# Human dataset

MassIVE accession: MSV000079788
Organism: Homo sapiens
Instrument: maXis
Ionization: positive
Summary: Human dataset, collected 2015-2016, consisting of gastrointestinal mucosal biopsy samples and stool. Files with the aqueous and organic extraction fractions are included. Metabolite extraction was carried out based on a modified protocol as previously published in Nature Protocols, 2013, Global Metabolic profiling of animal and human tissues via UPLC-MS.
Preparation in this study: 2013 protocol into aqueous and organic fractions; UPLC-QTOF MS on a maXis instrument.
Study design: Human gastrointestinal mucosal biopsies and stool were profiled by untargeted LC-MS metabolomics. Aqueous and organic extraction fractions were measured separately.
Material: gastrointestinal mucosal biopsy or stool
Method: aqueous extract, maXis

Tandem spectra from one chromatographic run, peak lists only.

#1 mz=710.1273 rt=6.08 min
133.0767 = 1.00
177.1004 = 0.58
102.0608 = 0.41
124.0721 = 0.35
146.0836 = 0.28
155.0881 = 0.27
144.0661 = 0.15
221.1234 = 0.13
166.0788 = 0.11
188.0904 = 0.10

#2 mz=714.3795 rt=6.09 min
133.0766 = 1.00
177.0994 = 0.75
124.0722 = 0.43
102.0607 = 0.41
144.0672 = 0.29
146.0834 = 0.24
166.0773 = 0.24
221.1235 = 0.19
155.0882 = 0.15
168.0954 = 0.12

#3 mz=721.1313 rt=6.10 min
133.0762 = 1.00
177.0988 = 0.57
102.0598 = 0.46
124.0716 = 0.39
146.0830 = 0.28
155.0876 = 0.22
221.1221 = 0.13
144.0658 = 0.10
166.0768 = 0.09
131.0602 = 0.08

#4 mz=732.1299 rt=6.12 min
133.0760 = 1.00
177.0991 = 0.62
124.0712 = 0.48
102.0598 = 0.43
146.0825 = 0.36
155.0872 = 0.23
144.0658 = 0.16
221.1219 = 0.12
168.0941 = 0.11
175.0825 = 0.09

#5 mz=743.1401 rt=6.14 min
133.0755 = 1.00
177.0982 = 0.52
124.0710 = 0.39
102.0596 = 0.37
146.0819 = 0.29
155.0869 = 0.21
221.1204 = 0.13
168.0932 = 0.10
166.0775 = 0.10
144.0657 = 0.10

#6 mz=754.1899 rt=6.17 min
133.0834 = 1.00
177.1080 = 0.65
102.0651 = 0.58
124.0784 = 0.41
146.0901 = 0.35
155.0946 = 0.20
144.0740 = 0.14
120.0775 = 0.12
134.0869 = 0.11
117.0881 = 0.11

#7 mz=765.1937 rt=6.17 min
133.0833 = 1.00
177.1084 = 0.52
124.0780 = 0.40
102.0653 = 0.33
146.0901 = 0.33
155.0957 = 0.19
221.1332 = 0.16
117.0887 = 0.11
175.0925 = 0.08
168.1029 = 0.08

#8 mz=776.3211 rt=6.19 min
133.1039 = 1.00
177.1352 = 0.53
124.0968 = 0.44
102.0809 = 0.38
146.1126 = 0.25
155.1194 = 0.23
221.1673 = 0.13
168.1281 = 0.12
144.0955 = 0.10
134.1057 = 0.10

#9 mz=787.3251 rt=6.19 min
133.1036 = 1.00
177.1353 = 0.63
124.0971 = 0.43
102.0811 = 0.37
146.1133 = 0.28
155.1196 = 0.20
221.1674 = 0.18
144.0958 = 0.16
168.1286 = 0.13
166.1113 = 0.10

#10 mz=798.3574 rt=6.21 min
133.1067 = 1.00
177.1399 = 0.56
124.1000 = 0.42
102.0833 = 0.37
146.1166 = 0.29
155.1231 = 0.18
168.1335 = 0.13
221.1728 = 0.13
144.0988 = 0.11
166.1149 = 0.10

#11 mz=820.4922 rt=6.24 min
133.0855 = 1.00
177.1117 = 0.62
124.0802 = 0.40
102.0668 = 0.32
146.0923 = 0.27
155.0986 = 0.21
221.1385 = 0.15
168.1059 = 0.12
144.0759 = 0.12
175.0946 = 0.10

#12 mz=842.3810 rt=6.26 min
133.0661 = 1.00
177.0853 = 0.55
124.0622 = 0.39
146.0713 = 0.31
102.0523 = 0.29
155.0755 = 0.23
221.1054 = 0.15
144.0551 = 0.14
168.0815 = 0.11
175.0688 = 0.10

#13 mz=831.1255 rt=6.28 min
133.0654 = 1.00
177.0855 = 0.73
124.0618 = 0.62
102.0523 = 0.50
146.0714 = 0.30
168.0806 = 0.29
221.1048 = 0.21
155.0756 = 0.20
144.0545 = 0.18
175.0708 = 0.17

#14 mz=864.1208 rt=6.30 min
133.0632 = 1.00
177.0816 = 0.66
102.0501 = 0.56
124.0596 = 0.47
146.0684 = 0.32
221.1005 = 0.21
155.0720 = 0.18
131.0472 = 0.14
144.0512 = 0.13
117.0712 = 0.11

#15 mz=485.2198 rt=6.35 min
133.0652 = 1.00
174.0453 = 0.98
102.0517 = 0.76
177.0839 = 0.76
139.0290 = 0.54
146.0704 = 0.53
152.0358 = 0.51
124.0617 = 0.51
240.0742 = 0.50
147.0152 = 0.44

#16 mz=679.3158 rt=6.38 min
133.0678 = 1.00
177.0870 = 0.79
102.0527 = 0.52
144.0559 = 0.44
166.0662 = 0.34
221.1064 = 0.29
146.0733 = 0.26
188.0772 = 0.25
124.0639 = 0.25
233.0376 = 0.24

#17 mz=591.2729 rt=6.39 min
133.0661 = 1.00
177.0861 = 0.80
124.0625 = 0.50
102.0528 = 0.46
146.0710 = 0.26
144.0556 = 0.21
138.0122 = 0.20
168.0828 = 0.19
166.0645 = 0.19
155.0751 = 0.16

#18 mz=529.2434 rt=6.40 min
133.0657 = 1.00
177.0835 = 0.49
124.0628 = 0.41
102.0535 = 0.39
437.1739 = 0.25
221.1041 = 0.23
174.0486 = 0.22
152.0357 = 0.20
188.0730 = 0.18
144.0565 = 0.18

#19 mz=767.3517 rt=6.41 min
133.0664 = 1.00
177.0858 = 0.62
102.0527 = 0.40
124.0626 = 0.39
146.0721 = 0.30
144.0555 = 0.24
166.0645 = 0.22
221.1059 = 0.15
168.0818 = 0.13
155.0751 = 0.12

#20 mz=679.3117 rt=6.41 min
133.0663 = 1.00
177.0859 = 0.65
144.0556 = 0.51
166.0656 = 0.50
188.0753 = 0.34
124.0624 = 0.32
146.0717 = 0.24
102.0528 = 0.22
221.1056 = 0.19
210.0848 = 0.16

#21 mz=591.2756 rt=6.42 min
133.0671 = 1.00
177.0874 = 0.59
124.0631 = 0.41
102.0529 = 0.35
146.0728 = 0.33
144.0559 = 0.32
155.0766 = 0.20
166.0667 = 0.19
221.1072 = 0.17
188.0755 = 0.14

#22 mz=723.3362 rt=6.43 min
133.0674 = 1.00
177.0863 = 0.57
144.0566 = 0.36
124.0644 = 0.33
166.0663 = 0.32
102.0525 = 0.30
120.0635 = 0.21
188.0759 = 0.20
221.1082 = 0.19
146.0736 = 0.19

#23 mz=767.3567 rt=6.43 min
133.0674 = 1.00
177.0864 = 0.68
146.0723 = 0.54
144.0559 = 0.50
102.0527 = 0.48
221.1053 = 0.26
124.0630 = 0.20
166.0674 = 0.20
188.0760 = 0.20
232.0992 = 0.18

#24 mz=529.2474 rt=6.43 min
133.0678 = 1.00
177.0869 = 0.98
102.0524 = 0.89
144.0565 = 0.52
174.0476 = 0.47
124.0635 = 0.39
196.0585 = 0.37
138.0127 = 0.35
437.1756 = 0.31
146.0726 = 0.30

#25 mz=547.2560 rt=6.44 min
133.0669 = 1.00
124.0630 = 0.48
177.0861 = 0.41
102.0535 = 0.38
146.0732 = 0.30
144.0561 = 0.27
152.0379 = 0.26
155.0744 = 0.18
166.0666 = 0.18
168.0835 = 0.15

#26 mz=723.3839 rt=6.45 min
133.0756 = 1.00
144.0660 = 0.79
177.0990 = 0.77
166.0773 = 0.56
188.0887 = 0.39
146.0837 = 0.36
262.1040 = 0.36
138.0221 = 0.28
102.0592 = 0.27
254.1240 = 0.26

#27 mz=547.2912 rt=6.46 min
133.0761 = 1.00
102.0593 = 0.63
124.0714 = 0.58
177.0988 = 0.54
146.0838 = 0.35
166.0776 = 0.27
233.0529 = 0.26
232.1114 = 0.23
138.0204 = 0.20
144.0658 = 0.18

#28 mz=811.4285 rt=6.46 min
133.0758 = 1.00
177.0988 = 0.77
146.0835 = 0.30
102.0599 = 0.30
124.0717 = 0.28
221.1211 = 0.21
144.0670 = 0.18
129.0932 = 0.18
166.0803 = 0.17
232.1121 = 0.15

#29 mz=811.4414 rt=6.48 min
133.0788 = 1.00
129.0942 = 0.60
102.0615 = 0.45
177.1017 = 0.41
146.0860 = 0.37
124.0735 = 0.35
110.0652 = 0.26
144.0690 = 0.26
166.0780 = 0.25
201.1127 = 0.23

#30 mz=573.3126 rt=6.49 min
133.0779 = 1.00
177.1012 = 0.62
124.0742 = 0.59
102.0611 = 0.26
144.0686 = 0.25
146.0856 = 0.21
174.0618 = 0.19
166.0784 = 0.18
138.0244 = 0.17
210.1031 = 0.16

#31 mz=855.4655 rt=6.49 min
133.0771 = 1.00
177.1010 = 0.54
124.0731 = 0.44
110.0661 = 0.41
146.0853 = 0.40
129.0933 = 0.40
166.0785 = 0.37
120.0746 = 0.31
155.0900 = 0.29
188.0914 = 0.21

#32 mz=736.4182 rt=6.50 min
133.0823 = 1.00
177.1066 = 0.84
144.0721 = 0.51
124.0768 = 0.50
166.0849 = 0.34
188.0970 = 0.33
102.0642 = 0.30
221.1308 = 0.24
146.0891 = 0.22
232.1237 = 0.21

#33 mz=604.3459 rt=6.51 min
133.0822 = 1.00
102.0643 = 0.73
177.1068 = 0.64
146.0889 = 0.58
124.0763 = 0.40
144.0714 = 0.34
168.1016 = 0.19
155.0943 = 0.17
221.1329 = 0.17
188.0968 = 0.13

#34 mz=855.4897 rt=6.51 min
133.0820 = 1.00
129.0974 = 0.49
136.0713 = 0.39
159.0858 = 0.35
177.1041 = 0.34
110.0699 = 0.29
120.0784 = 0.29
102.0652 = 0.28
144.0705 = 0.27
213.0830 = 0.27

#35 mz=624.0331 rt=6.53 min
622.0294 = 1.00
540.0050 = 0.12
477.9881 = 0.06
558.0153 = 0.04
393.9699 = 0.04
475.9927 = 0.03
455.9861 = 0.03
624.0318 = 0.02
413.9760 = 0.02

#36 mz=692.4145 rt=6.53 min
133.0862 = 1.00
124.0790 = 0.84
188.1039 = 0.51
177.1124 = 0.49
146.0923 = 0.47
602.0191 = 0.42
166.0894 = 0.41
168.1086 = 0.40
221.1368 = 0.36
102.0661 = 0.34

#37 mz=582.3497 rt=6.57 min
133.0853 = 1.00
102.0664 = 0.59
124.0804 = 0.38
177.1122 = 0.30
146.0935 = 0.27
144.0759 = 0.16
174.0702 = 0.15
306.1533 = 0.13
558.0163 = 0.13
131.0682 = 0.12

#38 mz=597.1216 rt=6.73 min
299.0587 = 1.00
281.0484 = 0.55
317.0674 = 0.25
300.0617 = 0.23
393.0440 = 0.15
269.0324 = 0.14
233.0097 = 0.13
251.0216 = 0.09
282.0517 = 0.09
133.0869 = 0.06

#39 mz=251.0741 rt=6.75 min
149.0222 = 1.00
195.0117 = 0.25
139.0144 = 0.16
166.9777 = 0.15
115.9596 = 0.12
177.0007 = 0.11
121.0270 = 0.10
150.0248 = 0.10
204.9572 = 0.10
148.9663 = 0.09

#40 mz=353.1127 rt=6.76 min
195.0115 = 1.00
204.0172 = 0.36
186.0055 = 0.35
149.0227 = 0.31
177.0007 = 0.25
223.0424 = 0.16
130.0091 = 0.15
139.0137 = 0.14
167.9952 = 0.13
121.0038 = 0.09

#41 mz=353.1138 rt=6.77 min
195.0124 = 1.00
204.0175 = 0.40
149.0233 = 0.39
186.0070 = 0.26
130.0083 = 0.20
223.0423 = 0.20
177.0015 = 0.19
167.9953 = 0.16
139.0133 = 0.14
269.0315 = 0.14

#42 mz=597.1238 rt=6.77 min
299.0591 = 1.00
281.0482 = 0.55
317.0691 = 0.26
393.0439 = 0.25
300.0617 = 0.18
269.0323 = 0.16
133.0832 = 0.13
233.0124 = 0.13
251.0230 = 0.11
375.0345 = 0.10

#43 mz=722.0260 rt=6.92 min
120.0800 = 1.00
110.0704 = 0.82
237.1349 = 0.48
209.0997 = 0.44
129.1007 = 0.42
166.0602 = 0.41
159.0908 = 0.41
181.1065 = 0.40
350.2158 = 0.39
240.1306 = 0.38

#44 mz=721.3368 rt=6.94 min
110.0703 = 1.00
129.1023 = 0.67
120.0802 = 0.52
237.1333 = 0.50
136.0740 = 0.42
156.0759 = 0.40
159.0916 = 0.34
186.1253 = 0.31
209.1029 = 0.29
177.1129 = 0.25

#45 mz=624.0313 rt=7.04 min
622.0292 = 1.00
540.0051 = 0.12
477.9878 = 0.05
558.0154 = 0.05
393.9703 = 0.03
475.9928 = 0.03
455.9864 = 0.03
413.9757 = 0.02
624.0325 = 0.02

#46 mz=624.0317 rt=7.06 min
622.0292 = 1.00
540.0049 = 0.13
477.9886 = 0.06
558.0157 = 0.04
393.9698 = 0.03
475.9918 = 0.03
455.9872 = 0.03
413.9754 = 0.02
624.0342 = 0.02

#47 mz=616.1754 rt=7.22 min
616.1747 = 1.00
557.1636 = 0.44
558.1646 = 0.21
614.1777 = 0.08
555.1727 = 0.07
559.1718 = 0.05
133.0851 = 0.04
213.1543 = 0.03
368.9940 = 0.03
219.1157 = 0.03

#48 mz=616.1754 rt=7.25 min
616.1748 = 1.00
557.1615 = 0.50
558.1646 = 0.22
555.1659 = 0.05
559.1649 = 0.05
614.1777 = 0.04
498.1485 = 0.04
556.1653 = 0.04
137.0612 = 0.02
124.0778 = 0.02

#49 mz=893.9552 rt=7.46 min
129.1015 = 1.00
110.0703 = 0.63
120.0794 = 0.55
136.0750 = 0.54
244.0895 = 0.34
102.0540 = 0.31
251.0997 = 0.30
91.0562 = 0.30
209.1394 = 0.29
159.0875 = 0.28

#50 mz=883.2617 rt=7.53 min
129.1023 = 1.00
110.0705 = 0.63
120.0807 = 0.53
211.1446 = 0.47
171.1120 = 0.42
234.1244 = 0.32
136.0773 = 0.31
167.0836 = 0.31
159.0935 = 0.27
159.0754 = 0.26

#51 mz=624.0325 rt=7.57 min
622.0289 = 1.00
540.0054 = 0.12
477.9884 = 0.05
558.0159 = 0.04
393.9692 = 0.04
475.9913 = 0.04
455.9844 = 0.03
413.9741 = 0.02

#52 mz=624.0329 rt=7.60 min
622.0296 = 1.00
540.0046 = 0.12
477.9886 = 0.05
393.9709 = 0.05
558.0148 = 0.04
475.9933 = 0.03
413.9759 = 0.02
624.0334 = 0.02
415.9707 = 0.02
455.9877 = 0.02

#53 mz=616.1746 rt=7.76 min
616.1712 = 1.00
557.1596 = 0.33
558.1628 = 0.22
498.1561 = 0.10
614.1755 = 0.09
558.0125 = 0.08
467.3177 = 0.06
380.0065 = 0.06
120.0761 = 0.06
140.9986 = 0.06

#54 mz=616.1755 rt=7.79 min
616.1755 = 1.00
557.1609 = 0.63
558.1665 = 0.32
614.1831 = 0.13
149.0845 = 0.09
498.1436 = 0.09
191.7707 = 0.09
164.0967 = 0.08
193.1081 = 0.08
182.0615 = 0.08

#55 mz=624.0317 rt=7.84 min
622.0289 = 1.00
540.0051 = 0.13
477.9887 = 0.06
558.0159 = 0.04
475.9926 = 0.03
393.9696 = 0.03
455.9861 = 0.03
624.0322 = 0.02
413.9761 = 0.02

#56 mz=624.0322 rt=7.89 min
622.0294 = 1.00
540.0042 = 0.13
477.9880 = 0.06
558.0150 = 0.05
393.9701 = 0.04
475.9918 = 0.03
455.9861 = 0.03
415.9716 = 0.02
413.9756 = 0.02

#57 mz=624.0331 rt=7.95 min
622.0285 = 1.00
540.0053 = 0.13
477.9883 = 0.06
558.0156 = 0.04
393.9702 = 0.04
455.9864 = 0.03
475.9921 = 0.03
415.9707 = 0.02
331.9526 = 0.02
413.9749 = 0.02

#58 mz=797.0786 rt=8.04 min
129.1005 = 1.00
120.0806 = 0.59
136.0742 = 0.44
729.9331 = 0.36
711.9056 = 0.30
170.0555 = 0.29
227.1049 = 0.29
249.1254 = 0.26
732.9268 = 0.26
181.0974 = 0.25

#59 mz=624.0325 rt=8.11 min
622.0289 = 1.00
540.0053 = 0.12
477.9887 = 0.04
558.0156 = 0.04
475.9919 = 0.04
455.9857 = 0.02
393.9691 = 0.02
624.0324 = 0.02
415.9719 = 0.02

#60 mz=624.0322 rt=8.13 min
622.0289 = 1.00
540.0048 = 0.12
477.9877 = 0.05
558.0143 = 0.04
475.9925 = 0.03
393.9698 = 0.03
455.9864 = 0.02
624.0330 = 0.02
415.9714 = 0.02
331.9527 = 0.02
